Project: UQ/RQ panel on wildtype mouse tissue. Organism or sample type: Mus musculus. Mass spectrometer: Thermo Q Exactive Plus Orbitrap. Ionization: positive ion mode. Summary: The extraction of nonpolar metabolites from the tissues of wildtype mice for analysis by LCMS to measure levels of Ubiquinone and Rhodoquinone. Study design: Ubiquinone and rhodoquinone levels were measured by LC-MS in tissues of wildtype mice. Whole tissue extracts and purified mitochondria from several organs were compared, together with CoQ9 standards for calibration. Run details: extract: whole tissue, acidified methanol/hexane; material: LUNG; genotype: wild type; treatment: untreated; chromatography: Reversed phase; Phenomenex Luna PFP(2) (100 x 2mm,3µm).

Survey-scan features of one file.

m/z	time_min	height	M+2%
862.516	10.96	3.2e4	-
944.488	10.96	2.3e4	-
780.446	10.96	2.5e4	-
805.449	10.98	4.5e4	-
781.447	10.99	2.5e4	-
817.463	11.00	5.1e4	-
669.424	11.00	3.7e4	-
713.444	11.00	3.2e4	-
861.503	11.00	3.1e4	-
863.514	11.01	2.9e4	-
804.437	11.02	3.1e4	-
788.537	11.03	4.1e4	-
769.579	11.03	2.8e4	-
769.569	11.05	2.5e4	-
832.614	11.06	2.5e4	-
860.512	11.09	3.2e4	-
607.505	11.09	2.4e4	-
769.575	11.10	3.0e4	-
788.537	11.11	4.3e4	-
797.597	11.12	3.9e4	-
832.612	11.13	2.6e4	-
817.471	11.14	3.0e4	-
686.399	11.14	2.6e4	-
708.514	11.14	5.3e4	-
772.531	11.15	3.2e4	-
832.589	11.15	2.4e4	-
770.495	11.16	5.0e4	-
816.562	11.17	2.9e4	-
818.501	11.17	3.7e4	-
769.584	11.18	3.1e4	-
770.496	11.19	5.7e4	-
832.614	11.19	2.7e4	-
816.585	11.19	2.9e4	-
876.554	11.20	2.3e4	-
708.509	11.22	3.2e4	-
795.624	11.22	2.6e4	-
816.563	11.23	2.5e4	-
817.470	11.23	2.4e4	-
675.512	11.25	2.3e4	-
910.547	11.26	2.4e4	-
876.563	11.27	2.3e4	-
788.538	11.27	4.0e4	-
769.575	11.27	2.9e4	-
832.611	11.28	3.0e4	-
832.587	11.28	2.9e4	-
755.568	11.29	2.3e4	-
801.692	11.30	2.4e4	-
816.563	11.31	2.8e4	-
818.497	11.31	3.2e4	-
685.391	11.31	5.3e4	17
729.419	11.31	3.9e4	-
771.503	11.31	3.3e4	-
862.533	11.32	2.6e4	-
816.586	11.32	3.2e4	-
769.584	11.33	2.9e4	-
744.575	11.34	5.3e4	-
876.551	11.34	2.4e4	-
755.565	11.34	2.4e4	-
809.610	11.34	3.3e4	-
818.491	11.35	2.7e4	-
745.579	11.35	2.4e4	-
817.452	11.35	2.3e4	-
861.514	11.35	3.6e4	-
769.572	11.37	2.8e4	-
788.538	11.38	4.3e4	-
789.649	11.39	5.3e4	-
770.495	11.40	4.5e4	-
795.625	11.40	2.5e4	-
862.531	11.41	2.3e4	-
770.518	11.41	4.3e4	-
770.496	11.42	4.1e4	-
861.520	11.46	2.6e4	-
